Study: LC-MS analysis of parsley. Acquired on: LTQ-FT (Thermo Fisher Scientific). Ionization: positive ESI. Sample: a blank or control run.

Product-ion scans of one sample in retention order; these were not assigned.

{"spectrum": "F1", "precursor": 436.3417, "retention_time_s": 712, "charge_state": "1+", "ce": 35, "mz_values": [208.8656, 213.2420, 260.9391, 273.1421, 283.2788, 391.1675, 392.2530, 419.6594, 428.0564, 429.8304], "intensity_values": [0.082, 0.078, 0.078, 0.078, 0.076, 0.396, 1.000, 0.067, 0.109, 0.067]}

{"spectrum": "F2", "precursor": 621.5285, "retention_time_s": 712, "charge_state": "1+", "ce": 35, "mz_values": [311.2990, 313.0551, 574.6849, 585.8975], "intensity_values": [0.235, 1.000, 0.325, 0.349]}

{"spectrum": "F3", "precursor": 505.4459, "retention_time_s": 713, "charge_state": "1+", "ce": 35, "mz_values": [175.0582, 233.0812, 254.3176, 255.1172, 281.2388, 311.3716, 313.3832, 440.3562, 473.2743, 487.4971], "intensity_values": [0.643, 0.326, 0.458, 0.688, 0.782, 0.688, 0.718, 1.000, 0.598, 0.644]}

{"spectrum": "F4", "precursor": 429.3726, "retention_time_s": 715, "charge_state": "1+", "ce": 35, "mz_values": [146.8942, 203.1927, 281.3124, 313.6906, 331.3114, 340.3365, 371.2153, 383.7031, 387.8608, 411.5000], "intensity_values": [0.076, 0.070, 0.071, 0.074, 0.068, 0.071, 0.107, 0.070, 0.103, 1.000]}

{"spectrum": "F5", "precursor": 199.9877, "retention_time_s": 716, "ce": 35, "mz_values": [68.9442, 93.9573, 102.0653, 108.0740, 138.9677, 157.0072, 158.8292, 170.9341, 172.0786, 182.0414], "intensity_values": [0.030, 0.023, 0.015, 0.040, 0.015, 0.025, 1.000, 0.042, 0.019, 0.104]}

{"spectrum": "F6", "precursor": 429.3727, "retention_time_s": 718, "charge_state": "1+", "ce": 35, "mz_values": [165.0800, 202.9753, 221.1836, 247.1998, 319.1142, 383.1056, 387.3787, 401.8516, 410.8443, 411.4906], "intensity_values": [0.080, 0.092, 0.194, 0.077, 0.103, 0.102, 0.071, 0.082, 0.399, 1.000]}

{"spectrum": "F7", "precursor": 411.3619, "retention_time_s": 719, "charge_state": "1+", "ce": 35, "mz_values": [241.2702, 257.2262, 273.2818, 301.2528, 303.3222, 343.3275, 353.3581, 377.4033, 385.2169, 395.4513], "intensity_values": [0.035, 0.036, 0.035, 0.042, 0.037, 0.031, 0.032, 0.049, 0.107, 1.000]}

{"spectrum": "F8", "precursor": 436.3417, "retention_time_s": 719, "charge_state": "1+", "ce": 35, "mz_values": [274.9466, 280.0756, 313.3453, 374.7159, 391.2800, 392.1874, 395.7317, 396.8054, 419.0688, 419.8897], "intensity_values": [0.098, 0.059, 0.062, 0.100, 0.318, 1.000, 0.087, 0.059, 0.141, 0.072]}

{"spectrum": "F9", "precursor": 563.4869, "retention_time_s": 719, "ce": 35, "mz_values": [174.8892, 254.9338, 313.1472, 325.2949, 327.3107, 363.9469, 370.2765, 467.5409, 535.3730, 545.1037], "intensity_values": [0.172, 0.454, 1.000, 0.250, 0.298, 0.251, 0.188, 0.172, 0.188, 0.637]}

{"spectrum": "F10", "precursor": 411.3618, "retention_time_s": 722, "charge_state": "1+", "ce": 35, "mz_values": [187.1811, 213.1199, 215.2466, 241.0952, 255.3025, 273.1386, 301.2529, 339.0994, 355.2670, 395.4343], "intensity_values": [0.040, 0.041, 0.048, 0.056, 0.051, 0.040, 0.064, 0.082, 0.064, 1.000]}

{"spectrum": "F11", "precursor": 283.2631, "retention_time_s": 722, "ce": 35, "mz_values": [88.9292, 95.0443, 133.0097, 135.0927, 177.0907, 239.2090, 247.2696, 265.2284, 267.0881, 267.9850], "intensity_values": [0.165, 0.074, 0.462, 0.090, 0.358, 0.072, 0.391, 1.000, 0.370, 0.066]}

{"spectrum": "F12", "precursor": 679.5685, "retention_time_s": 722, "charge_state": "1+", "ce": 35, "mz_values": [255.1122, 313.0818, 365.4489, 370.9164, 379.7443, 429.2986, 568.9435, 591.7225, 660.7726], "intensity_values": [0.580, 1.000, 0.383, 0.614, 0.677, 0.391, 0.317, 0.382, 0.342]}
